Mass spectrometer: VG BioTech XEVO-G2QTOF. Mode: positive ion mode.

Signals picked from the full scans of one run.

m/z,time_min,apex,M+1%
145.951,0.06,1.5e2,-
128.969,0.06,1.3e2,-
145.934,0.06,1.2e2,-
131.967,0.07,1.4e2,-
139.962,0.08,2.7e2,-
223.066,0.08,1.1e2,-
149.933,0.09,1.2e2,-
156.966,0.10,1.7e2,-
184.986,0.12,1.8e2,-
142.959,0.12,1.7e2,-
147.929,0.12,1.6e2,-
143.956,0.12,2.3e2,-
96.959,0.12,1.8e2,-
113.963,0.14,3.2e2,-
149.927,0.14,1.3e2,-
158.004,0.14,1.6e2,-
117.936,0.16,2.2e2,-
156.961,0.16,1.9e2,-
145.928,0.16,1.5e2,-
96.961,0.16,1.5e2,-
184.960,0.17,1.4e2,-
118.945,0.20,1.4e2,-
145.955,0.20,1.3e2,-
169.978,0.21,1.4e2,-
199.985,0.21,1.3e2,-
182.960,0.21,1.9e2,-
171.994,0.21,1.8e2,-
128.952,0.22,4.0e2,-
117.932,0.22,1.9e2,-
145.929,0.22,1.9e2,-
186.981,0.22,1.1e2,-
113.962,0.22,2.8e2,-
156.964,0.22,1.6e2,-
154.969,0.22,1.2e2,-
184.987,0.24,2.9e2,-
97.967,0.24,1.8e2,-
154.966,0.24,1.4e2,-
89.939,0.24,1.2e2,-
96.958,0.24,1.1e2,-
182.983,0.25,4.2e2,-
118.946,0.26,1.1e2,-
143.957,0.27,3.5e2,-
199.990,0.27,1.3e2,-
97.969,0.28,2.0e2,-
169.976,0.28,1.3e2,-
107.952,0.28,1.5e2,-
145.928,0.29,2.3e2,-
187.958,0.29,1.2e2,-
96.960,0.30,1.5e2,-
156.964,0.31,1.6e2,-
146.934,0.31,1.5e2,-
159.967,0.32,3.1e2,-
136.950,0.32,1.2e2,-
161.971,0.32,1.3e2,-
171.992,0.35,2.0e2,-
107.949,0.36,1.6e2,-
145.955,0.37,1.4e2,-
161.967,0.37,1.1e2,-
147.930,0.38,1.3e2,-
117.935,0.39,2.0e2,-
153.127,0.39,1.5e2,-
143.960,0.40,3.1e2,-
107.951,0.40,1.7e2,-
145.932,0.40,1.7e2,-
97.969,0.41,1.9e2,-
139.961,0.42,2.6e2,-
156.965,0.43,2.0e2,-
142.958,0.43,1.9e2,-
113.963,0.44,3.2e2,-
149.934,0.44,1.3e2,-
182.982,0.45,3.5e2,-
159.967,0.46,3.4e2,-
163.943,0.46,2.2e2,-
143.959,0.47,2.2e2,-
184.985,0.47,2.4e2,-
97.970,0.47,1.7e2,-
171.996,0.48,1.7e2,-
171.991,0.50,1.7e2,-
163.940,0.51,3.1e2,-
139.965,0.51,2.1e2,-
145.954,0.52,1.6e2,-
117.933,0.52,2.1e2,-
182.985,0.53,4.3e2,-
303.884,0.53,1.1e2,-
142.960,0.54,1.7e2,-
147.932,0.54,1.6e2,-
97.970,0.55,1.6e2,-
89.938,0.56,1.5e2,-
186.980,0.56,1.4e2,-
145.929,0.57,1.9e2,-
169.977,0.57,1.1e2,-
159.962,0.58,2.1e2,-
107.950,0.58,2.0e2,-
163.939,0.59,2.1e2,20
163.945,0.60,1.4e2,-
223.066,0.60,1.2e2,-
143.960,0.61,3.2e2,-
118.942,0.62,2.2e2,-
139.962,0.63,1.7e2,-
131.970,0.63,1.1e2,-
182.981,0.65,3.1e2,-
156.967,0.65,1.9e2,-
143.957,0.65,1.8e2,-
182.965,0.65,1.5e2,-
153.124,0.65,1.3e2,-
96.964,0.65,1.1e2,-
117.935,0.66,1.9e2,-
159.957,0.66,1.9e2,-
149.933,0.66,1.2e2,-
97.971,0.66,1.2e2,-
184.986,0.67,1.9e2,-
158.001,0.67,1.6e2,-
171.992,0.67,1.4e2,-
186.960,0.67,4.3e2,-
139.964,0.67,2.2e2,-
184.990,0.68,1.9e2,-
142.961,0.68,1.9e2,-
107.952,0.68,1.3e2,-
171.997,0.68,1.2e2,-
117.932,0.68,1.2e2,-
145.955,0.70,1.6e2,-
116.982,0.71,2.1e2,-
66.018,0.74,4.0e2,-
74.032,0.74,2.9e2,-
100.024,0.74,2.3e2,-
94.546,0.74,1.7e2,-
181.068,0.88,2.6e2,-
247.058,0.89,4.3e2,-
324.017,0.89,3.0e2,-
176.092,0.89,2.1e2,-
233.983,0.89,1.4e2,-
115.039,0.93,3.7e2,-
517.004,0.93,2.8e2,-
294.001,0.93,2.7e2,-
414.052,0.95,3.8e2,-
117.055,0.95,2.2e2,-
441.101,0.95,2.0e2,-
275.122,0.95,1.9e2,-
166.086,0.95,1.8e2,-
83.050,0.95,1.5e2,-
174.111,0.96,3.9e2,-
174.077,0.96,3.4e2,-
346.124,0.96,3.3e2,-
495.011,0.96,3.1e2,-
525.170,0.96,2.9e2,-
143.034,0.96,2.9e2,-
306.004,0.96,2.6e2,-
645.163,0.96,2.6e2,-
837.138,0.96,2.5e2,-
204.124,0.96,2.4e2,-
128.073,0.96,2.1e2,-
188.128,0.96,2.0e2,-
465.211,0.96,2.0e2,-
307.070,0.96,1.6e2,-
133.056,0.96,1.5e2,-
273.078,0.98,3.0e2,-
351.065,0.98,2.9e2,-
137.060,0.98,2.8e2,-
216.966,0.98,2.6e2,-
723.203,0.98,2.5e2,-
182.080,0.98,1.9e2,-
343.113,0.98,1.8e2,-
130.086,0.98,1.7e2,-
272.113,0.98,1.6e2,-
189.040,0.99,3.2e2,-
277.031,0.99,2.9e2,-
158.117,0.99,2.6e2,-
162.078,0.99,1.9e2,-
72.082,0.99,1.1e2,-
256.084,1.00,4.2e2,-
220.120,1.00,2.4e2,-
170.080,1.00,2.3e2,-
162.022,1.00,1.6e2,-
307.108,1.00,1.5e2,-
463.063,1.01,3.3e2,-
346.047,1.01,3.2e2,-
130.052,1.01,2.6e2,-
405.011,1.01,2.3e2,-
146.092,1.01,1.7e2,-
202.111,1.01,1.3e2,-
151.034,1.01,1.2e2,-
496.013,1.01,1.1e2,-
144.098,1.02,3.6e2,-
463.058,1.02,3.2e2,-
188.096,1.03,1.4e2,-
183.050,1.03,1.1e2,-
186.039,1.05,2.2e2,-
101.021,1.05,1.2e2,-
98.985,1.06,3.8e2,-
172.062,1.06,2.4e2,-
404.999,1.06,2.3e2,-
148.057,1.06,2.2e2,-
144.981,1.06,1.7e2,-
129.015,1.06,1.6e2,-
179.052,1.07,2.7e2,-
236.150,1.07,2.7e2,-
144.105,1.07,2.5e2,-
172.980,1.07,1.8e2,-
104.109,1.07,1.1e2,-
388.990,1.08,1.7e2,-
160.132,1.08,1.3e2,-
351.061,1.08,1.2e2,-
231.964,1.08,1.1e2,-
285.897,1.08,1.1e2,-
131.033,1.08,1.4e2,-
335.067,1.08,1.3e2,-
285.912,1.08,3.1e2,-
321.957,1.08,1.7e2,-
220.121,1.08,1.2e2,-
89.024,1.09,1.3e2,-
198.149,1.09,3.8e2,-
130.052,1.09,2.4e2,-
141.960,1.10,2.8e2,-
210.921,1.10,1.5e2,-
130.966,1.10,2.8e2,-
307.099,1.10,1.9e2,-
286.918,1.10,2.8e2,-
124.043,1.10,1.7e2,-
322.968,1.10,1.7e2,-
114.971,1.10,1.2e2,-
230.990,1.11,2.5e2,-
321.970,1.11,2.5e2,-
275.996,1.11,1.7e2,-
254.970,1.11,1.5e2,-
335.981,1.11,1.4e2,-
169.979,1.11,1.2e2,-
98.989,1.11,1.1e2,-
157.010,1.11,2.7e2,-
148.061,1.11,2.4e2,-
175.016,1.11,1.7e2,-
124.037,1.12,2.5e2,-
101.027,1.12,1.1e2,-
251.070,1.12,3.0e2,-
310.087,1.12,1.6e2,-
145.051,1.12,1.4e2,-
177.950,1.12,1.2e2,-
130.968,1.13,3.5e2,-
322.974,1.13,1.7e2,-
216.964,1.13,1.5e2,-
198.147,1.13,3.5e2,-
157.014,1.13,2.7e2,-
162.020,1.14,1.3e2,-
179.050,1.14,3.5e2,-
309.088,1.14,2.8e2,-
203.955,1.14,1.6e2,-
159.946,1.14,1.1e2,-
175.019,1.14,1.8e2,-
251.064,1.15,2.1e2,-
160.064,1.15,1.6e2,-
321.072,1.15,1.6e2,-
175.028,1.15,1.5e2,-
130.051,1.15,3.1e2,-
335.073,1.15,1.8e2,-
204.088,1.15,1.3e2,-
230.996,1.16,2.2e2,-
220.115,1.16,1.3e2,-
148.063,1.16,1.1e2,-
128.952,1.16,3.0e2,-
157.048,1.16,1.4e2,-
230.987,1.16,2.4e2,-
251.078,1.16,1.7e2,-
256.086,1.16,1.5e2,-
185.949,1.16,1.4e2,-
101.024,1.16,1.2e2,-
113.964,1.17,3.0e2,-
275.990,1.17,1.2e2,-
309.092,1.18,3.0e2,-
188.092,1.18,1.9e2,-
200.956,1.18,1.9e2,-
205.948,1.18,1.3e2,-
96.961,1.18,1.3e2,-
157.018,1.19,2.5e2,-
310.089,1.19,2.3e2,-
131.032,1.19,1.2e2,-
186.957,1.19,1.1e2,-
142.124,1.19,2.0e2,-
345.091,1.19,1.5e2,-
148.058,1.19,1.7e2,-
143.957,1.19,1.4e2,-
263.014,1.20,1.5e2,-
179.934,1.20,1.2e2,-
110.007,1.20,1.4e2,-
141.957,1.23,4.2e2,-
114.972,1.23,2.3e2,-
230.989,1.23,1.5e2,-
160.098,1.23,1.3e2,-
128.950,1.23,3.7e2,-
130.048,1.23,2.0e2,-
381.079,1.23,2.7e2,-
230.996,1.23,1.9e2,-
147.031,1.23,1.4e2,-
201.954,1.24,1.2e2,-
130.122,1.24,3.9e2,-
307.094,1.24,2.3e2,-
263.961,1.24,1.9e2,-
113.962,1.24,1.8e2,-
146.117,1.24,1.7e2,-
130.086,1.24,2.8e2,-
148.060,1.24,2.0e2,-
130.022,1.24,1.6e2,-
188.091,1.24,1.5e2,-
189.035,1.25,1.4e2,-
113.964,1.26,1.7e2,-
277.035,1.26,1.9e2,-
307.100,1.26,2.9e2,-
147.932,1.27,1.7e2,-
141.957,1.27,4.3e2,-
335.942,1.27,2.8e2,-
160.057,1.27,2.5e2,-
198.150,1.27,1.5e2,-
204.125,1.28,2.0e2,-
352.050,1.28,2.9e2,-
220.119,1.28,2.6e2,-
160.061,1.28,2.0e2,-
85.029,1.28,1.3e2,-
166.087,1.29,3.7e2,-
172.063,1.29,1.1e2,-
263.954,1.30,3.3e2,-
111.006,1.30,2.8e2,-
291.952,1.30,1.6e2,-
153.125,1.30,1.4e2,-
143.958,1.30,1.3e2,-
127.042,1.30,1.2e2,-
142.086,1.30,1.1e2,-
142.121,1.30,1.5e2,-
240.107,1.31,1.5e2,-
381.077,1.31,1.3e2,-
215.017,1.31,1.2e2,-
393.978,1.31,2.0e2,-
219.133,1.31,1.9e2,-
124.036,1.31,1.2e2,-
233.062,1.32,2.5e2,-
150.056,1.32,1.9e2,-
437.968,1.32,1.5e2,-
110.008,1.32,2.1e2,-
177.039,1.32,1.8e2,-
188.132,1.32,1.2e2,-
188.093,1.32,1.1e2,-
344.098,1.33,1.8e2,-
437.980,1.33,1.7e2,-
130.021,1.33,1.2e2,-
335.074,1.34,4.3e2,-
130.046,1.34,1.4e2,-
219.135,1.34,1.1e2,-
116.070,1.34,1.3e2,-
291.954,1.35,2.0e2,-
182.080,1.35,4.3e2,-
175.024,1.35,3.2e2,-
230.990,1.35,2.4e2,-
352.143,1.35,1.2e2,-
172.979,1.36,2.9e2,-
215.139,1.36,1.5e2,-
148.056,1.36,1.3e2,-
336.078,1.36,1.2e2,-
233.055,1.37,2.4e2,-
307.072,1.37,1.6e2,-
149.930,1.37,1.2e2,-
144.103,1.39,1.4e2,-
241.157,1.39,1.4e2,-
251.071,1.40,3.3e2,-
132.137,1.40,1.4e2,-
162.074,1.40,1.8e2,-
145.052,1.40,1.6e2,-
291.949,1.42,2.4e2,-
162.019,1.42,2.4e2,-
344.092,1.42,3.4e2,-
465.218,1.42,3.0e2,-
162.023,1.42,2.3e2,-
352.046,1.42,1.2e2,-
127.039,1.43,1.9e2,-
143.955,1.43,1.9e2,-
277.067,1.43,1.7e2,-
181.053,1.43,3.3e2,-
140.003,1.43,2.0e2,-
143.960,1.43,1.8e2,-
186.958,1.43,1.3e2,-
155.033,1.45,1.4e2,-
130.020,1.45,1.6e2,-
344.086,1.45,1.6e2,-
154.086,1.46,3.9e2,-
201.958,1.46,3.1e2,-
215.017,1.46,2.2e2,-
337.090,1.46,2.1e2,-
438.983,1.46,1.7e2,-
175.022,1.46,2.7e2,-
130.049,1.47,3.3e2,-
242.984,1.47,1.2e2,-
438.976,1.48,3.3e2,-
277.072,1.48,1.7e2,-
206.014,1.48,1.7e2,-
174.113,1.48,1.4e2,-
407.032,1.48,1.3e2,-
172.013,1.48,1.2e2,-
174.073,1.48,1.1e2,-
179.042,1.49,1.2e2,-
188.090,1.50,2.5e2,-
144.101,1.50,3.3e2,-
172.102,1.50,2.5e2,-
140.006,1.50,1.7e2,-
241.148,1.50,1.2e2,-
